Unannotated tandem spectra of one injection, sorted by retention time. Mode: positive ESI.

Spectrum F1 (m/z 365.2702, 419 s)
95.045	3
124.071	3
140.994	3
152.059	3
154.078	3
215.055	4
235.245	3
237.136	3
243.107	3
253.216	3
285.139	7
286.130	3
301.150	4
303.142	7
303.179	3
321.160	5
322.010	3
322.910	3
331.266	3
339.171	7
343.197	3
365.265	100

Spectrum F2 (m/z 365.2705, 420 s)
125.094	27
131.084	28
133.101	27
139.075	28
141.090	27
147.000	27
185.010	27
234.188	28
243.109	29
251.056	44
251.084	27
253.168	27
279.796	27
285.138	33
303.145	59
303.227	29
304.849	28
321.154	54
339.168	100
344.686	31
359.187	31
363.245	42

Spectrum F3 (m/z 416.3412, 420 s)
102.057	6
119.084	13
131.084	6
137.134	5
141.083	6
165.126	6
170.111	10
171.119	6
188.129	100
189.132	9
206.137	38
247.133	6
278.202	7
286.272	6
287.281	6
364.273	6
365.340	6
372.296	7
378.158	6
413.273	6
414.280	10
416.337	30

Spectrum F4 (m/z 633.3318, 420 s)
99.060	3
142.937	3
195.061	3
205.084	3
239.081	4
265.102	3
283.110	3
283.148	3
333.233	3
378.262	3
513.378	21
514.377	5
529.362	4
553.378	3
554.471	3
629.240	3
630.239	9
630.395	4
631.248	5
631.420	3
631.481	3
633.325	100

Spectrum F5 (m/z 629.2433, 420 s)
195.059	10
261.107	14
277.093	10
283.109	14
309.137	12
339.718	10
352.265	12
374.190	10
377.273	15
399.205	10
399.336	11
429.380	14
513.375	29
529.380	10
547.355	13
548.368	18
592.842	10
613.437	17
625.429	10
627.312	11
627.379	13
629.236	100

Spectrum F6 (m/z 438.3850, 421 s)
95.085	13
100.078	8
109.103	14
112.085	9
113.057	9
131.072	9
133.086	24
177.167	8
183.207	9
221.141	15
227.233	8
239.149	32
240.156	14
271.264	17
315.285	12
333.292	9
354.159	9
363.313	10
387.326	9
421.351	100
422.361	43
436.334	9

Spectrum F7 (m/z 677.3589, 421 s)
131.013	7
147.118	4
185.134	4
199.047	5
203.790	6
227.128	4
239.086	6
276.150	5
333.233	5
336.282	9
337.267	5
365.130	5
365.253	5
557.402	19
558.409	7
574.392	5
577.400	5
583.364	5
627.486	5
674.416	5
675.474	7
677.352	100

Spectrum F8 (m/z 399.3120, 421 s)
130.077	4
131.004	4
135.040	4
135.118	3
141.021	4
141.165	4
146.107	6
159.116	3
170.127	4
176.984	3
177.182	4
227.140	4
244.155	4
315.228	4
336.326	4
351.672	4
352.335	4
384.244	4
396.372	9
397.268	43
397.375	5
399.308	100

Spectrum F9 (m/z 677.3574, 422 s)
142.937	6
158.961	5
221.143	4
239.085	6
249.223	4
251.047	5
309.129	5
333.244	6
353.266	7
366.129	5
377.265	4
408.197	4
411.380	4
509.345	6
513.368	6
557.405	22
558.412	10
573.399	4
575.412	6
639.436	4
675.459	11
677.353	100

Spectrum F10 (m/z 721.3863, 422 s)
231.140	14
240.121	13
243.119	13
265.103	16
315.285	13
337.223	15
365.266	72
366.264	15
377.267	100
378.269	31
384.276	15
395.369	15
460.292	14
545.386	14
551.882	16
601.428	76
602.432	32
619.429	26
620.450	42
621.448	21
659.785	14
719.473	19

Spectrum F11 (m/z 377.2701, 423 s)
93.067	6
99.045	8
109.089	8
116.060	6
117.073	7
137.127	7
144.093	7
148.123	7
151.990	7
167.106	6
177.000	6
195.134	7
199.035	6
216.962	8
244.218	8
249.189	7
293.900	7
296.134	7
358.276	7
374.761	24
374.810	9
377.267	100

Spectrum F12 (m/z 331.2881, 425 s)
95.085	15
96.089	7
97.099	7
105.035	8
109.100	9
111.033	7
123.114	13
137.132	12
149.060	21
151.148	12
151.988	13
221.226	11
239.235	72
240.240	14
246.088	8
257.246	23
275.248	14
276.266	8
313.206	10
313.273	100
314.276	24
315.280	13

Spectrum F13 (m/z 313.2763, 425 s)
105.036	11
109.102	10
113.134	10
115.045	10
119.089	10
123.117	12
135.044	9
137.129	10
149.058	21
150.067	10
155.144	16
161.095	12
170.994	12
173.154	9
196.074	9
213.113	12
238.095	12
239.235	16
257.248	16
281.248	10
289.273	11
313.272	100

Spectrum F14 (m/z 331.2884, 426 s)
95.086	19
105.067	8
109.100	17
111.123	11
134.103	9
135.118	8
137.137	8
139.147	8
149.059	37
165.128	8
169.201	8
184.983	9
201.123	9
237.179	9
239.238	42
257.244	13
265.173	10
275.258	19
293.177	12
311.193	10
313.274	100
314.276	14

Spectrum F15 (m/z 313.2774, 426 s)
115.060	11
120.080	11
125.103	14
136.042	11
146.076	12
161.098	63
162.102	15
191.175	11
203.079	13
215.106	12
223.208	13
234.188	15
235.086	12
255.231	11
271.269	14
276.279	12
293.173	23
295.184	13
297.250	11
310.961	11
311.162	100
313.275	67

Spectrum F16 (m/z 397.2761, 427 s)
96.089	6
107.072	18
109.101	5
133.099	8
135.120	5
146.913	5
147.118	5
187.034	5
195.129	5
219.031	7
229.194	6
247.237	5
254.134	6
258.131	5
259.122	5
303.290	19
308.145	6
310.222	5
313.146	5
335.282	5
395.366	19
397.271	100

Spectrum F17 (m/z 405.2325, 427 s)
107.070	11
111.075	7
111.108	7
115.985	6
116.105	7
125.096	6
135.100	7
151.990	6
193.123	6
202.167	6
224.056	6
277.148	6
304.294	7
325.270	100
326.162	6
326.223	6
326.276	31
326.399	8
327.278	10
369.288	6
403.183	6
403.239	7

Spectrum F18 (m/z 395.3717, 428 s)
109.103	4
123.115	4
133.100	6
135.114	4
139.145	5
141.114	5
145.100	7
146.102	4
157.100	6
173.133	5
177.167	4
199.147	4
201.164	6
213.164	7
253.191	5
255.209	5
261.254	7
275.274	6
289.288	6
308.142	4
316.308	4
395.366	100

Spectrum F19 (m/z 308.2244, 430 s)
103.052	4
105.070	2
113.132	2
117.072	2
118.042	6
118.077	5
131.085	2
133.065	13
133.102	2
135.045	16
146.074	2
161.060	65
161.096	21
162.064	6
177.055	3
179.071	100
180.072	8
203.108	3
235.029	3
253.040	2
255.098	3
292.191	2

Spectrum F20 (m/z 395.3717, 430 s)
95.084	14
105.070	8
111.121	8
117.071	8
133.076	8
135.125	10
137.134	11
146.988	8
147.117	11
159.116	18
185.928	8
195.129	9
211.153	9
223.208	10
263.270	8
298.272	9
308.144	11
312.165	10
327.304	8
329.162	10
331.163	11
395.369	100

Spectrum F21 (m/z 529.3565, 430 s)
123.041	7
176.120	7
249.145	14
265.138	9
267.151	9
268.170	6
294.180	7
313.211	37
314.213	8
327.230	16
328.228	9
355.221	14
355.274	8
371.256	12
372.256	8
387.250	7
397.266	7
411.292	11
412.278	8
413.269	7
527.339	18
529.350	100

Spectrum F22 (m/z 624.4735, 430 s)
97.101	8
102.069	9
109.064	8
133.102	8
135.113	12
196.018	8
213.177	13
233.087	8
281.247	42
282.252	14
295.198	10
299.192	13
313.177	100
314.180	25
330.214	8
331.190	10
335.855	8
337.103	15
358.272	8
419.328	12
437.340	23
607.447	16

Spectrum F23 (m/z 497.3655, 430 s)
133.060	4
133.085	4
137.134	4
164.071	4
186.156	4
235.110	4
237.220	4
255.229	12
257.244	6
274.148	4
303.178	7
330.206	4
330.712	4
350.256	4
351.225	4
451.363	4
479.377	4
480.369	4
494.437	5
495.342	15
495.432	4
497.359	100

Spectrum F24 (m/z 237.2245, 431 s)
95.085	7
97.062	8
98.067	6
107.086	10
109.100	16
111.081	13
111.116	6
121.101	30
123.118	18
125.099	8
135.117	36
136.125	5
137.132	11
149.132	30
150.139	4
151.149	5
167.141	9
219.122	4
219.211	82
220.213	17
221.215	4
237.221	100

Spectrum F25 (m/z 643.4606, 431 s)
122.029	7
126.989	7
161.993	8
166.007	8
174.990	7
199.022	10
231.195	10
308.146	21
313.180	21
313.272	7
314.181	7
329.167	7
341.139	7
351.243	7
353.263	100
354.269	14
562.367	30
563.365	9
564.371	9
606.425	7
640.432	8
641.420	14

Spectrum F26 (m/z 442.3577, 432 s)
96.081	8
102.055	5
124.093	3
152.109	4
153.009	3
177.166	3
188.128	100
189.131	21
206.139	31
237.218	4
245.185	3
311.189	7
312.283	4
327.075	4
347.318	6
348.328	7
423.361	3
424.337	4
425.345	5
427.344	4
439.316	3
442.354	48

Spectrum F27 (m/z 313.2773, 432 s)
95.083	3
105.069	8
106.076	3
109.100	3
115.054	3
118.078	6
135.045	14
136.048	6
146.073	6
147.046	4
147.075	5
149.058	8
161.096	37
162.097	3
177.054	6
203.108	4
255.104	6
257.249	5
271.230	3
293.187	4
311.163	100
313.274	31

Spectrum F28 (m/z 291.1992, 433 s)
103.055	2
105.071	1
118.042	6
119.044	1
133.065	15
134.068	1
161.061	100
162.062	9
179.071	46
180.073	7

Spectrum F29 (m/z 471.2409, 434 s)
91.055	2
111.116	2
116.987	1
139.108	1
142.938	2
146.107	1
147.118	1
160.952	1
187.155	1
195.124	2
199.172	1
227.164	1
257.082	2
277.148	1
297.214	1
355.264	1
357.249	1
439.340	1
453.335	1
455.346	2
469.319	1
471.236	100

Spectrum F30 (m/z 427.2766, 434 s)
95.094	8
127.154	10
133.085	21
142.169	9
151.096	100
152.102	12
183.090	10
188.127	12
188.147	7
206.141	7
233.127	7
248.145	11
285.274	12
319.238	7
347.315	88
348.319	38
349.325	13
389.300	8
392.315	8
393.347	8
424.293	9
425.312	10

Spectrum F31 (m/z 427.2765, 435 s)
76.086	9
95.078	7
97.105	8
117.090	8
133.086	39
134.089	8
151.096	90
152.100	18
170.114	14
188.130	11
198.226	8
206.150	9
230.201	8
292.175	9
299.255	8
318.286	8
347.315	100
348.318	29
349.320	10
381.110	8
411.181	14
425.354	10

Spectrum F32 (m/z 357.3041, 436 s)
95.086	8
105.035	7
121.100	12
132.105	6
135.115	9
149.153	12
150.133	6
163.075	44
163.144	9
167.151	7
195.173	10
243.209	6
247.244	37
248.245	14
249.255	9
265.253	57
266.256	19
339.290	51
340.294	13
341.304	8
355.077	7
355.260	100

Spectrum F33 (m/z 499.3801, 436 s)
124.113	5
141.114	9
142.107	5
145.063	5
161.094	5
195.079	7
229.110	5
237.224	6
241.148	6
244.242	5
267.070	5
281.188	5
283.175	7
312.309	5
327.236	5
339.788	5
382.267	5
452.367	5
479.351	7
496.324	5
497.360	100
499.374	58

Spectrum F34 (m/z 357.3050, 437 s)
95.090	5
105.032	8
109.100	5
132.105	4
135.115	6
141.134	5
149.132	9
151.149	6
163.075	43
163.148	4
177.163	6
203.135	4
247.242	24
248.246	7
265.254	30
266.256	9
283.257	6
312.678	5
339.290	44
340.294	6
341.320	7
355.261	100

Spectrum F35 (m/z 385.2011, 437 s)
145.082	8
154.990	8
156.994	9
185.050	8
199.055	8
228.074	8
272.069	51
273.071	16
284.092	9
289.060	7
290.044	8
290.261	8
291.071	8
296.145	8
301.142	11
336.165	8
337.166	11
355.187	12
357.181	7
370.276	8
383.277	22
385.197	100

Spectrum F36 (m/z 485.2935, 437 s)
103.075	11
109.065	11
109.099	10
111.119	10
125.132	15
151.151	12
207.206	18
225.152	10
225.221	75
243.234	100
244.234	21
251.089	22
261.243	25
265.107	11
330.709	11
339.701	10
391.342	45
392.340	13
471.342	10
482.364	30
483.335	10
483.376	15

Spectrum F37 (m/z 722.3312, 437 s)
105.034	14
117.092	6
133.089	5
177.093	18
204.081	6
206.096	5
221.138	5
232.076	30
250.085	38
251.092	7
362.218	6
362.296	5
363.177	5
363.253	5
365.139	9
365.267	6
367.278	5
379.281	9
391.944	5
642.448	5
682.435	5
722.325	100

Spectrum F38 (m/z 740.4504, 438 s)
105.035	5
177.071	2
203.068	3
204.081	19
205.085	4
207.078	2
208.078	2
232.076	91
233.079	18
250.086	87
251.088	20
252.090	3
362.210	29
363.211	14
376.282	3
379.239	20
379.282	10
380.241	6
380.286	6
384.194	100
385.199	6
402.199	4

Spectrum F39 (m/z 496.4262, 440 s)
117.090	5
133.086	16
134.089	3
177.112	24
221.137	8
241.254	4
265.161	3
283.175	29
285.277	14
286.283	3
329.302	7
347.311	4
413.322	55
414.328	43
415.327	8
435.368	6
441.365	4
465.333	3
479.394	100
480.398	30
481.400	7
496.421	32

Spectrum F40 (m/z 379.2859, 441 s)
95.090	3
105.069	3
113.129	4
130.999	3
135.116	3
148.120	6
177.071	5
192.177	4
204.078	5
219.205	3
232.075	6
233.086	4
239.185	4
242.199	3
250.086	34
268.261	4
306.100	4
335.160	3
363.780	4
376.278	4
377.274	5
379.281	100

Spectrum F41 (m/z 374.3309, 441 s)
91.054	8
109.104	10
121.101	11
125.096	9
135.118	10
137.132	8
165.160	8
169.161	7
177.163	12
191.178	13
195.173	7
247.241	39
248.249	11
265.253	100
266.253	33
283.268	17
295.260	19
337.267	8
339.289	49
340.291	21
357.298	17
358.304	8

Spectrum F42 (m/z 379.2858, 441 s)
109.106	2
110.105	2
133.099	2
139.991	2
149.061	2
166.029	2
176.058	2
204.082	4
207.125	2
218.178	2
232.075	3
250.086	7
258.217	2
312.207	2
337.169	3
339.222	3
355.260	2
357.212	2
376.275	2
376.774	4
377.271	4
379.282	100

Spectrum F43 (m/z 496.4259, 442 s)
113.977	13
133.084	23
157.151	16
175.100	18
176.138	14
245.134	13
283.174	57
283.265	23
336.174	20
371.258	18
372.228	28
413.321	63
414.324	100
415.329	14
465.317	28
466.346	22
477.364	14
479.390	61
479.473	13
480.394	34
493.359	15
496.424	32

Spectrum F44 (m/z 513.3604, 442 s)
155.094	6
175.119	9
189.146	6
233.151	9
234.124	6
240.177	6
275.166	7
339.222	9
371.258	8
376.275	16
376.780	7
397.274	34
398.274	18
437.127	6
455.318	12
456.312	6
457.325	7
479.334	8
495.329	6
496.349	7
511.339	19
513.356	100

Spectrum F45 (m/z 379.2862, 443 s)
117.066	41
133.000	41
133.103	43
136.123	43
151.998	53
175.116	41
175.147	45
187.158	41
195.124	45
213.191	41
232.075	84
242.140	41
250.085	100
253.194	41
312.263	43
335.154	47
337.106	49
337.144	41
339.156	41
360.292	53
361.191	41
377.165	43

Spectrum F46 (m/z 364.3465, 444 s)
97.101	17
98.109	18
105.053	16
119.082	33
129.032	15
133.086	50
137.134	15
140.990	20
151.096	100
161.094	20
172.968	18
190.996	17
195.098	15
243.100	15
253.247	15
273.273	16
307.113	16
316.193	16
327.291	35
347.312	97
348.321	60
349.316	24

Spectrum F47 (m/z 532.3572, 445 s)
119.086	12
133.084	7
285.277	5
286.278	6
287.195	8
313.208	10
315.219	4
327.226	5
362.287	6
371.256	5
397.271	7
398.277	7
435.366	100
435.445	6
436.372	37
437.370	7
452.393	45
453.398	24
455.323	5
471.306	5
529.351	24
530.348	12

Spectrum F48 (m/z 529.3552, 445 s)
119.086	24
167.068	10
221.138	9
239.155	7
285.282	8
287.198	15
313.214	31
327.188	6
327.232	8
329.301	6
356.224	7
397.271	19
398.276	8
403.235	8
413.254	6
435.368	100
436.370	18
439.283	12
452.393	58
455.310	7
527.356	7
529.350	75

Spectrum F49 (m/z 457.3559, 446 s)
95.045	45
105.070	43
125.096	38
136.072	43
137.134	40
147.115	52
148.123	42
149.131	38
164.118	40
187.097	55
189.162	48
209.224	43
229.200	40
257.229	58
311.256	50
312.266	100
418.332	42
425.348	58
439.352	48
441.366	53
455.189	95
455.312	70

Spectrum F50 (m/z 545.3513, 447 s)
123.043	39
164.100	8
167.173	6
180.073	6
195.061	9
209.000	6
209.079	9
217.117	6
217.199	6
243.172	20
253.102	6
263.112	6
263.234	6
269.190	6
287.198	8
311.147	40
312.151	7
325.172	8
464.246	7
526.387	7
543.339	6
545.344	100

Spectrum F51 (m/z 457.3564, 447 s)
103.055	29
109.103	33
126.099	30
141.092	30
147.118	30
163.119	30
175.009	33
181.085	29
187.091	84
188.043	38
188.127	82
215.175	37
251.204	33
270.182	29
311.258	43
312.263	38
337.211	29
421.358	35
423.312	73
439.358	100
454.304	38
455.309	75

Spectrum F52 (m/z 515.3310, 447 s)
121.104	15
133.087	19
177.093	17
227.130	13
233.115	11
239.149	20
245.139	16
295.245	8
311.235	13
329.308	11
354.253	11
371.258	20
372.256	12
415.280	10
429.303	9
435.368	100
436.370	34
437.380	10
481.357	9
496.347	12
512.349	12
513.353	73

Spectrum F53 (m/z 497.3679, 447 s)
130.075	16
135.120	19
161.119	16
177.092	36
181.091	19
209.112	15
217.125	16
242.227	15
245.129	15
267.067	16
276.183	20
285.260	15
319.194	15
381.275	80
382.279	37
396.296	17
479.397	22
480.355	16
481.364	31
481.421	16
494.314	20
495.347	100

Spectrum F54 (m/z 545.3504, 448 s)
109.103	21
123.042	100
141.080	22
177.110	31
183.141	20
191.188	25
211.092	25
217.116	32
243.171	38
244.171	23
249.107	25
281.194	22
287.205	28
307.186	21
311.149	55
313.212	43
314.218	22
327.230	38
355.253	21
413.257	23
456.223	21
543.374	22

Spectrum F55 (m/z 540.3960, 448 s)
97.107	9
107.086	11
110.105	9
111.081	10
134.103	11
185.124	11
217.205	10
221.154	12
230.210	10
250.156	12
254.144	9
256.166	9
269.253	12
306.195	14
309.197	12
387.251	9
457.352	100
458.358	33
459.352	17
485.355	13
521.354	9
523.536	9

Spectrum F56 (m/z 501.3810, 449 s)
93.065	5
141.116	7
151.114	5
168.072	6
169.081	5
190.115	5
190.176	5
191.106	5
209.144	6
212.136	6
225.161	5
237.218	5
243.158	5
299.204	5
309.283	5
310.284	5
321.169	5
411.212	5
498.364	25
498.422	8
499.372	16
501.376	100

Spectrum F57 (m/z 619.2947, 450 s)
100.092	7
125.096	7
133.084	10
173.131	7
177.113	9
283.264	9
307.197	7
325.206	8
365.230	8
377.190	8
404.245	7
523.420	25
524.429	18
540.447	91
541.457	25
542.449	7
575.421	8
576.431	8
617.367	8
617.424	7
617.575	7
619.287	100

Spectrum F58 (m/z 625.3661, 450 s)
126.099	2
165.166	3
197.083	3
199.168	2
217.193	3
230.992	3
297.174	3
305.092	3
312.692	3
324.691	2
369.291	3
461.248	2
501.376	31
502.380	9
524.438	3
545.404	100
546.405	45
547.409	7
567.326	3
609.458	4
623.290	7
623.446	3

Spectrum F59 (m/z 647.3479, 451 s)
141.111	1
142.938	3
195.061	1
236.200	1
239.085	4
243.121	1
265.103	1
283.114	1
287.146	1
325.202	1
347.253	1
391.282	1
523.354	1
527.391	17
528.394	7
529.405	1
543.383	1
567.382	2
567.447	1
568.376	1
568.475	1
647.341	100

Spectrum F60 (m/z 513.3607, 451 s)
183.098	9
233.133	5
248.185	5
257.252	6
311.234	5
331.226	6
347.212	6
353.244	14
354.252	15
371.255	17
397.269	17
398.281	6
415.285	7
439.281	7
440.312	6
455.316	14
457.338	6
465.381	5
493.410	5
510.407	6
511.342	13
513.354	100

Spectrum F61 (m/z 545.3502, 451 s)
101.057	36
121.097	20
123.042	30
157.126	18
167.093	18
190.162	18
217.120	18
232.128	20
243.172	19
254.150	19
258.196	19
287.193	41
311.153	33
313.213	26
327.236	22
347.153	18
469.133	18
477.320	20
498.504	19
543.374	21
543.441	21
545.347	100

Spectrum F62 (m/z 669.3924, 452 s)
112.971	2
245.886	3
278.285	2
283.263	5
347.269	4
430.790	2
444.247	2
545.400	11
546.412	8
567.445	3
568.456	3
569.457	7
570.484	2
584.471	3
585.470	2
586.489	3
589.429	100
590.429	38
591.434	6
653.483	3
666.298	3
667.398	2

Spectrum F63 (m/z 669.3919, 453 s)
133.087	2
144.107	1
177.108	2
207.792	2
283.262	23
284.268	7
415.339	2
545.401	4
546.407	3
548.357	1
561.993	2
569.455	1
569.493	2
584.471	2
585.484	2
586.473	4
589.201	2
589.428	100
590.432	36
591.437	6
653.486	5
654.486	6

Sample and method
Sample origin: Homo sapiens
Acquired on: maXis
Material: skin swab
Data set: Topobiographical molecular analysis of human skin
